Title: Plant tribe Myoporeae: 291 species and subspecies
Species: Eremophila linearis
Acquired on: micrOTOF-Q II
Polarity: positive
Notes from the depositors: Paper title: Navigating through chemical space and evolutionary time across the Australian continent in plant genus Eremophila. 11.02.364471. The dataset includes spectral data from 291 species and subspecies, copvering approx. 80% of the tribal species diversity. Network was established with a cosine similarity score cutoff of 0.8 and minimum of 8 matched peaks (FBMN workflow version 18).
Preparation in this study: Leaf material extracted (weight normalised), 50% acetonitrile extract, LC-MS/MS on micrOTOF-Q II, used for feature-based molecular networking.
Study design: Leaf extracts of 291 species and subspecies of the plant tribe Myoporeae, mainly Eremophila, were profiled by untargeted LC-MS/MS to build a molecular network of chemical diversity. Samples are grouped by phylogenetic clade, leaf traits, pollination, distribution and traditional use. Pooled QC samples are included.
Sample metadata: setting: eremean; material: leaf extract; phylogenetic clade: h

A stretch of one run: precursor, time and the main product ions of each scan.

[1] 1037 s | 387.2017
ABUNDANT: 109.1006 205.0854 313.1777
LESS ABUNDANT: 67.0538 110.1046 229.0869 314.1809
LOW ABUNDANCE: 187.0766 206.0904 243.0993

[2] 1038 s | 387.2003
ABUNDANT: 109.1009 205.0872 313.1795
LESS ABUNDANT: 67.0542 110.1042 229.0825 314.1841
LOW ABUNDANCE: 81.0690 203.0731 243.1003

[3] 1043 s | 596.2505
ABUNDANT: 151.0740 249.1424
LESS ABUNDANT: 121.1243 191.0676 231.1325 247.1304 250.1483 561.2336 562.2449 563.2526

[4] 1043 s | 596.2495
ABUNDANT: 151.0766 249.1402
LESS ABUNDANT: 152.0746 173.0948 175.0701 191.0777 193.0839 561.2297 561.3128 562.2226

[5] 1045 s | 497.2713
ABUNDANT: 151.0753
LESS ABUNDANT: 152.0806 173.0973 184.0689 187.0779 227.0493 228.0526 231.1479 319.2120 331.2001

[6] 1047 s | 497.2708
ABUNDANT: 151.0757
LESS ABUNDANT: 83.0529 104.1071 133.0630 152.0812 173.0971 184.0744 227.0553 231.1431 382.2840

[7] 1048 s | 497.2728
ABUNDANT: 151.0731
LESS ABUNDANT: 105.0721 135.1159 152.0769 173.0980 181.0222 184.0913 227.0514 228.0592 231.1428

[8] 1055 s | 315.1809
ABUNDANT: 109.1009 245.1186
LESS ABUNDANT: 67.0522 110.1024 189.0813 201.0847 207.1007 219.1191 229.1162 231.1006

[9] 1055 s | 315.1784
ABUNDANT: 109.1006 207.1062
LESS ABUNDANT: 67.0534 81.0677 110.1068 189.1008 213.0835 231.0988 245.1164 259.1344

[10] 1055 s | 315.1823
ABUNDANT: 109.1016 207.1035 245.1169
LESS ABUNDANT: 67.0547 81.0689 110.1046 159.0848 187.0708 189.0882 229.1194

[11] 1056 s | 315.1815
ABUNDANT: 67.0546 109.1008 207.0996 245.1142
LESS ABUNDANT: 69.0726 81.0706 83.0833 110.0993 189.1131 231.0971

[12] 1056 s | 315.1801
ABUNDANT: 67.0529 109.1012 207.1024
LESS ABUNDANT: 81.0691 145.0957 161.1116 187.0775 189.0953 231.1052 245.1219
